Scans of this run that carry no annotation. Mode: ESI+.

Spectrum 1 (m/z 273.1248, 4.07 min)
271.2509 21
234.9403 42
234.9084 26
225.8954 26
213.9011 28
202.9282 19
193.9701 18
193.9276 51
193.9067 29
191.9735 37
191.9616 22
189.9741 100
189.9644 49
173.9304 22

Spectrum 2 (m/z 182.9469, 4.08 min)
172.8029 21
168.0186 27
166.0360 27
165.9331 17
165.0579 57
165.0430 100
165.0345 47
164.0558 40
163.9979 17

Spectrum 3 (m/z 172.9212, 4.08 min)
170.8636 4
159.0079 4
158.9612 10
158.0100 24
158.0007 100
157.9735 4
154.0693 4
154.0207 9

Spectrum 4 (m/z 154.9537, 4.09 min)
155.1264 13
155.0935 3
155.0800 13
155.0693 8
155.0475 4
154.9899 100
154.9658 3
154.1645 3
154.0756 9
154.0623 3
154.0212 6
154.0018 14
153.9911 3
153.9563 2

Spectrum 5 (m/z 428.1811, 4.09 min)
423.7521 62
368.2001 64
356.3771 70
347.1870 85
344.8292 92
329.0299 100
328.8160 58
316.9004 85
316.0351 77
301.8498 79
300.6804 96
229.1047 62
206.1066 64
194.1351 64

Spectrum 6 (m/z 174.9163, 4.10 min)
160.0584 2
159.0821 5
158.9997 2
158.9620 13
158.0919 3
158.0017 100
157.0567 3
155.9610 2
155.0867 3
155.0409 4
154.0260 3
149.9858 2

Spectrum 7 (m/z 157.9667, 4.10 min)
158.1909 2
158.1530 2
158.1183 1
158.0948 100
158.0694 2
158.0583 1
158.0443 2
158.0018 51
157.1095 1
157.0962 5
157.0883 6
157.0449 4
157.0066 1
156.9887 1

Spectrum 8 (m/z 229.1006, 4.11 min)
190.9404 10
189.9723 100
189.9533 23
189.9406 33
189.9327 19
188.9803 11
188.0509 17
188.0234 17
187.9662 11
186.9634 18
186.9497 10
172.9342 10
163.0893 13
159.0274 9

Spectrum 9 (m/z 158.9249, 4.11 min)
159.1521 1
159.1149 8
159.1000 22
159.0817 6
159.0740 1
159.0089 3
158.9608 2
158.9529 1
158.1525 8
158.1223 2
158.0947 100
158.0600 2
158.0042 49

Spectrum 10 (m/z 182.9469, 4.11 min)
167.1237 100
158.8566 76
158.1219 82
153.0584 76

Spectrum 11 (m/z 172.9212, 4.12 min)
158.9618 3
158.0996 10
158.0030 100
155.1418 3
155.0766 5
153.0931 5

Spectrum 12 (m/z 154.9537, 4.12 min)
155.1557 5
155.1317 14
155.0699 3
154.9899 100
154.9695 4
154.1330 3
154.1221 9
154.0591 3
153.9996 5
153.9639 2
153.9546 2

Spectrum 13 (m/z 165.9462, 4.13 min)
155.9760 100

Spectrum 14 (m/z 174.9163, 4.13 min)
161.0955 63
159.1059 8
159.0113 10
158.0909 7
158.0432 40
158.0058 100
157.9941 38
157.1071 8
157.0440 5
155.9871 7
155.9775 5
154.9936 14
153.9607 5
150.0237 5

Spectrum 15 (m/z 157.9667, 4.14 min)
157.9692 79
154.9929 100

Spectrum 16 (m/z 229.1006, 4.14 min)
229.1007 16
205.0955 28
191.9767 27
191.9602 18
191.9361 23
191.0218 18
189.9781 100
189.9675 89
189.9416 52
189.9328 45
187.0512 20
186.9582 61
153.9698 17
150.9366 14

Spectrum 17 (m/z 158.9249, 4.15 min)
156.0776 100

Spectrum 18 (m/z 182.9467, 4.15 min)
177.0884 44
165.9765 45
164.0525 100
163.0656 55
158.0376 34
155.0913 97

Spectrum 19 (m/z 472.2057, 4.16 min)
472.2566 100

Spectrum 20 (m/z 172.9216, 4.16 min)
159.0224 2
159.0056 7
158.9577 2
158.9519 2
158.0965 8
158.0035 100
155.9780 3
154.9884 2
154.9630 2
153.0564 2

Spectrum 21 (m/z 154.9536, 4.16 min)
155.1540 3
155.1493 8
155.1268 3
155.0907 7
155.0728 15
154.9904 100
154.1618 5
154.1526 3
154.1198 3
154.0854 14
154.0735 6
153.9965 6
153.9873 4
153.9593 9

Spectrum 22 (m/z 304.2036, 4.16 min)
288.1974 29
286.2344 100
286.2256 30
265.0371 32
263.8698 93
258.8818 37
235.8763 46
233.1868 81
225.0207 50
217.8523 69
217.0495 68
215.1798 91
175.0810 52
173.1282 31

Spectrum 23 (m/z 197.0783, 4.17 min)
181.0905 1
180.0019 2
179.1101 3
159.9632 4
158.9615 54
158.0016 100
157.0083 2
156.9761 2
156.9700 3
156.9622 3
155.9724 20
155.9599 3
154.9880 16
154.9657 10

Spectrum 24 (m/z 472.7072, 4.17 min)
177.1166 100

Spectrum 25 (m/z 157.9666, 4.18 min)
155.0107 100

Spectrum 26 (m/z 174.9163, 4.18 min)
159.1178 8
159.1128 3
158.1158 2
158.0021 100
156.0189 3
155.9772 2
155.0903 2
155.0651 3
154.0959 2
151.1159 3

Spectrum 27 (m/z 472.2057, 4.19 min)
453.2166 53
432.1341 62
383.6591 82
375.7927 73
362.7903 51
344.2556 53
339.6638 73
335.8650 62
322.1857 64
290.8668 100
286.0912 60
265.0603 62
167.0359 62
159.9863 53

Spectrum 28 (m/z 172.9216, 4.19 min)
171.0350 3
159.0946 2
159.0814 2
159.0107 7
158.9533 4
158.0950 5
158.0016 100
157.1731 3
156.1848 3
155.1303 3
155.0893 3

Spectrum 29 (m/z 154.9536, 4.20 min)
155.1550 3
155.1291 6
155.1134 4
155.0725 2
155.0440 6
154.9923 100
154.9723 3
154.1577 2
154.1215 3
154.0731 2
154.0652 6
154.0439 2
153.9993 8

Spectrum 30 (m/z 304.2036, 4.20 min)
287.9825 25
286.2424 27
266.0467 30
264.0668 31
263.9498 27
263.8603 53
258.8846 48
249.0959 45
224.8863 32
221.9580 25
217.8643 100
217.8517 82
178.9722 34
177.9775 31

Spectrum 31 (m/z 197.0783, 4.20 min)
181.0072 2
179.9928 3
160.0611 2
160.0528 4
159.9701 4
159.0122 2
159.0044 4
158.9612 52
158.0020 100
156.9971 1
156.9663 4
155.9724 26
154.9911 18
154.9686 17

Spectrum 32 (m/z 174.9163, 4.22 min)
170.8097 3
159.9568 3
159.1082 3
159.0014 3
158.9635 6
158.0018 100
157.1076 3
157.0700 3
154.9623 3

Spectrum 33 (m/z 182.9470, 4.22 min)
172.9448 72
167.0112 100
165.9229 85
156.1397 63
155.0872 90

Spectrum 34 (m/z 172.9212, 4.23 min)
159.1051 3
159.0018 4
158.0017 100
157.0968 4
152.9675 3

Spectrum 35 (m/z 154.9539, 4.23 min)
155.1616 4
155.1503 7
155.1223 10
155.0863 9
155.0631 3
154.9912 100
154.9686 8
154.1408 3
154.0866 3
154.0603 3
153.9918 7
153.9617 5
153.8988 4

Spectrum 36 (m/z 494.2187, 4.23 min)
494.2137 58
485.1963 53
439.1225 55
435.9610 53
404.9274 45
396.7083 100
395.7527 60
377.7740 56
353.7685 55
334.8021 63
321.0448 60
281.0929 47
230.1419 45
155.0988 65

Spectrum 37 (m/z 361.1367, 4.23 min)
324.1221 19
323.2951 14
321.1254 10
321.0971 14
321.0416 11
320.1422 16
319.1401 100
319.1272 43
318.7961 11
257.2265 13
242.8249 20
242.1370 14
237.7579 16
194.9345 14

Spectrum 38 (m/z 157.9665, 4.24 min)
158.1603 1
158.0963 100
158.0708 1
158.0084 16
158.0003 34
157.1072 2
157.1005 6
157.0816 3
157.0724 1
157.0617 1
157.0515 5
157.0061 2
156.9885 2

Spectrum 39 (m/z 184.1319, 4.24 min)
155.0905 100
155.0840 66

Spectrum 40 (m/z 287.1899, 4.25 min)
270.2456 3
260.1375 2
257.8924 1
250.0703 2
249.0472 3
229.9168 1
209.0548 2
206.9152 6
191.0010 1
188.9042 3
185.9235 1
185.1706 14
185.0921 2
184.1687 100

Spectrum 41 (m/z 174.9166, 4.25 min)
172.8560 2
170.8217 7
168.1841 2
166.0035 3
161.0968 3
160.0101 3
159.1192 8
159.0771 10
158.9605 3
158.0564 3
158.0028 100
155.0843 3
154.0619 3

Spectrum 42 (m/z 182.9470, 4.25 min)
169.0835 48
167.0751 61
165.0609 58
165.0506 71
155.0864 100

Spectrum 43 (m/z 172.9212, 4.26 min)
159.1178 3
159.0766 3
159.0215 3
158.9605 6
158.0015 100
156.9133 3
156.1918 3
155.9718 6
155.0585 3
154.9874 3
154.1146 3
153.0187 3
152.0215 5

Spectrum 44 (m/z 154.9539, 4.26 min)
155.1595 6
155.1101 5
155.0971 2
155.0784 2
154.9897 100
154.1582 9
154.0750 6
154.0668 4
153.9993 11
153.9904 2
153.9546 2

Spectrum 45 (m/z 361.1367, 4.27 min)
327.2361 55
326.2348 68
321.1323 58
321.0504 73
315.0557 91
287.0284 53
281.0207 51
264.8891 82
262.0280 51
251.3100 59
251.1989 100
246.0678 61
222.0263 47
155.1068 68

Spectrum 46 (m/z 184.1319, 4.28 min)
175.8451 95
165.9785 100
155.0862 69

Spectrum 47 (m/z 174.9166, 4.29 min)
160.1128 7
159.1020 5
158.9560 3
158.0019 100
157.1008 10
154.0346 3
154.0275 3
153.0579 3

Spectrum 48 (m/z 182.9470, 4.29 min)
179.0898 76
165.0872 55
163.0769 42
162.1027 100
155.8558 51
155.0343 37

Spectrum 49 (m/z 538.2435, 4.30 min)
497.1542 100
451.3145 73
444.9130 65
441.8063 65
236.9072 68

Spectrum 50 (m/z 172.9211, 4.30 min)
162.0983 2
159.1048 5
159.0296 2
159.0107 10
158.9585 4
158.0020 100
156.0741 3
155.1030 2
154.0283 4

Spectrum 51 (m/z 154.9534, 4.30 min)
155.1582 5
155.1214 10
155.1117 7
155.0839 5
155.0772 5
155.0305 5
154.9923 100
154.9841 16
154.1499 6
154.1238 5
154.0752 15
154.0651 5
153.9952 20
153.9614 5

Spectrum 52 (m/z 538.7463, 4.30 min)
528.0401 54
517.2520 57
503.3636 83
480.0224 76
460.7922 63
440.7381 61
432.7624 83
421.7982 54
390.7196 70
327.1549 72
310.8530 67
283.0437 100
259.1544 59
245.1041 54

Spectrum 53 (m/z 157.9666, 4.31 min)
155.1078 100

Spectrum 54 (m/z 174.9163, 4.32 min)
172.1157 3
159.1101 3
159.0963 4
158.9638 5
158.0018 100
157.0584 3

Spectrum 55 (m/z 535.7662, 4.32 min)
496.2570 44
489.4422 86
450.1008 55
411.1682 58
403.7433 100
397.4647 51
392.2946 51
362.1611 53
347.9295 58
336.9494 45
332.0724 50
260.8854 56
221.0974 45
177.1125 59

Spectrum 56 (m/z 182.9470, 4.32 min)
178.1134 66
176.8438 78
166.0702 92
165.9232 80
164.1148 84
164.0717 100
161.8928 88
157.0996 70
155.0812 94

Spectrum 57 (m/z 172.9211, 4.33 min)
160.1127 3
158.9633 5
158.0965 3
158.0021 100
157.9697 3
155.9572 4
154.9922 3
154.9761 10
154.9604 3

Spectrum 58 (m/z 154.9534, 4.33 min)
152.0865 100

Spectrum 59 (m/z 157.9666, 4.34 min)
158.1552 8
158.1183 2
158.0975 100
158.0660 1
158.0030 46
157.1726 1
157.1042 8
157.0884 7
157.0755 1
157.0237 1
157.0091 3
156.9810 1

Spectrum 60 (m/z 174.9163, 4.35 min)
172.1137 5
159.9577 5
159.0984 4
159.0069 2
158.9966 3
158.0107 24
158.0018 100

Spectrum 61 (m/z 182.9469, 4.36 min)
178.1174 65
171.8650 100
155.9683 58

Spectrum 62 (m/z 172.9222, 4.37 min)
159.1189 4
159.1095 6
158.9564 7
158.0029 100
156.9652 5
155.9703 4
152.0567 4

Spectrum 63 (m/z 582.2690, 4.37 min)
579.4839 71
567.3270 52
519.0861 54
481.7170 56
407.7688 49
395.1270 62
389.0469 67
344.0614 52
331.9413 100
254.1802 81
214.9875 65

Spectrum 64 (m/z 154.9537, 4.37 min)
155.1531 4
155.1449 7
155.1345 3
155.1272 4
155.0930 10
155.0710 11
154.9891 100
154.1349 6
154.0527 3
154.0406 3
154.0183 4
154.0048 14
153.9959 3
153.9622 4

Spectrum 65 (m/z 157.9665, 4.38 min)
155.1158 100

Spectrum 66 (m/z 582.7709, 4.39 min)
569.6818 59
560.3058 65
464.0788 97
456.2581 68
400.9878 62
393.7202 76
376.1108 68
374.9401 100
340.3256 62
331.7447 100
324.9735 97
315.9573 78
310.0459 57
155.0986 78

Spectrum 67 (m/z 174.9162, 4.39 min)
173.1258 3
159.0103 4
159.0010 3
158.9568 4
158.0695 3
158.0019 100
154.0536 4

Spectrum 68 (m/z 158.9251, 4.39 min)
150.1261 100

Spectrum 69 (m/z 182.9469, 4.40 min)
165.0542 35
155.0876 47
155.0462 100

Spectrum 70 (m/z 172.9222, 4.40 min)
170.8511 6
160.0869 4
159.0043 4
158.9602 7
158.0939 4
158.0110 31
158.0007 100
155.9804 6
155.0823 4
153.9876 5
153.0455 9
149.9842 5

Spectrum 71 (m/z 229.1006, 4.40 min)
191.9755 34
191.9644 45
191.1297 18
190.9963 28
190.9433 17
189.9809 25
189.9701 100
189.9342 73
189.0895 28
188.9687 41
188.0497 21
187.9877 20
186.9683 29
186.9532 51

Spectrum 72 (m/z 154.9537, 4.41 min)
155.1559 4
155.1481 3
155.1335 7
155.1192 7
155.0848 9
155.0705 13
154.9893 100
154.1297 9
154.0908 8
154.0598 3
154.0196 5
154.0070 3
153.9964 20
153.9606 5

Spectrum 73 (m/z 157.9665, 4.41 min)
158.1902 23
158.1518 1
158.0960 100
158.0577 1
158.0023 55
157.1611 1
157.1031 5
157.0855 4
157.0741 2
157.0524 4
157.0196 1
157.0038 2

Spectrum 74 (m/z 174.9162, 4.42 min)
159.0744 7
158.9618 3
158.0029 100
155.9671 3
155.0934 7

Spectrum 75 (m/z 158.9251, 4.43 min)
155.0699 100

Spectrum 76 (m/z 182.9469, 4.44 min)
179.9919 42
167.0201 100
167.0104 79
165.0953 52
165.0444 50
164.0651 42

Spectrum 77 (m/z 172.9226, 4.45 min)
162.9758 6
162.1062 6
158.9668 4
158.9589 4
158.9523 4
158.0091 33
158.0016 100
157.1007 6
155.0741 4
153.9955 5
152.0738 5

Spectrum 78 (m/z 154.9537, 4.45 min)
155.1539 11
155.1241 5
155.0950 9
155.0831 26
154.9894 100
154.1522 6
154.1356 5
154.0752 7
154.0654 5
154.0179 12
154.0016 11
153.9943 15

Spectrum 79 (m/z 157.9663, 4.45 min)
158.1954 1
158.1813 2
158.1625 2
158.1561 2
158.1385 2
158.1221 1
158.0950 100
158.0740 1
158.0654 2
158.0029 54
157.1038 4
157.0850 5
157.0680 1
157.0573 1

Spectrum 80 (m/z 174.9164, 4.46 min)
161.0925 6
161.0437 4
159.1053 9
158.9649 3
158.0370 3
158.0026 100
157.0578 3
154.0521 3

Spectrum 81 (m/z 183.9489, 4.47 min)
167.0029 42
165.0661 100

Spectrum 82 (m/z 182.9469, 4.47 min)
178.1265 48
167.0983 48
166.9760 100
164.9854 51
151.0756 78

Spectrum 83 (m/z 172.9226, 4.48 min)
163.1583 4
159.0752 4
159.0010 2
158.0014 100
157.1070 3
154.9913 4
153.0679 2
152.0374 3

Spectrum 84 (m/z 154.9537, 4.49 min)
155.1296 6
155.1236 4
155.1063 9
155.0906 9
155.0832 12
155.0722 7
155.0651 3
154.9890 100
154.1644 3
154.1551 4
154.0988 8
154.0874 3
154.0640 9
153.9990 14

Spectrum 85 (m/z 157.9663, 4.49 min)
158.1522 7
158.1228 3
158.0961 100
158.0608 1
158.0012 49
157.1309 2
157.1041 6
157.0922 3
157.0753 5
157.0638 2
157.0503 3
157.0065 1
156.9828 2

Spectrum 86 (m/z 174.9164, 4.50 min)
160.9925 3
160.1049 2
160.0091 4
159.1221 3
159.1092 3
158.9584 4
158.0022 100
155.9881 5
155.9685 2
151.0271 2

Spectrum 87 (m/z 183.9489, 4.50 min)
178.9908 73
165.9933 90
156.0923 80
155.0858 100
152.0055 88

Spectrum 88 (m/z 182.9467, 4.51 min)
169.1695 49
167.0634 100
167.0192 57
165.0890 57

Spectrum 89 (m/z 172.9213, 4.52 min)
159.0064 4
158.1157 3
158.0014 100
154.9637 6
152.0592 3

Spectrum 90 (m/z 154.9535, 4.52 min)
155.1614 12
155.1523 6
155.1451 7
155.1029 6
155.0843 11
155.0551 7
155.0444 6
154.9965 62
154.9866 100
154.1573 17
154.1285 7
154.1212 5
154.0769 16
154.0019 6

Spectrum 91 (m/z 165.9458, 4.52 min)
155.9748 100

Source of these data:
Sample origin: Zostera marina
Extract: leaf surface, isopropanol dipping
Material: leaf
Method: UPLC-QTOF DDA MS/MS, 1 uL injection
Data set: Zostera 171106 CDWpeak 150-1200mz
Repository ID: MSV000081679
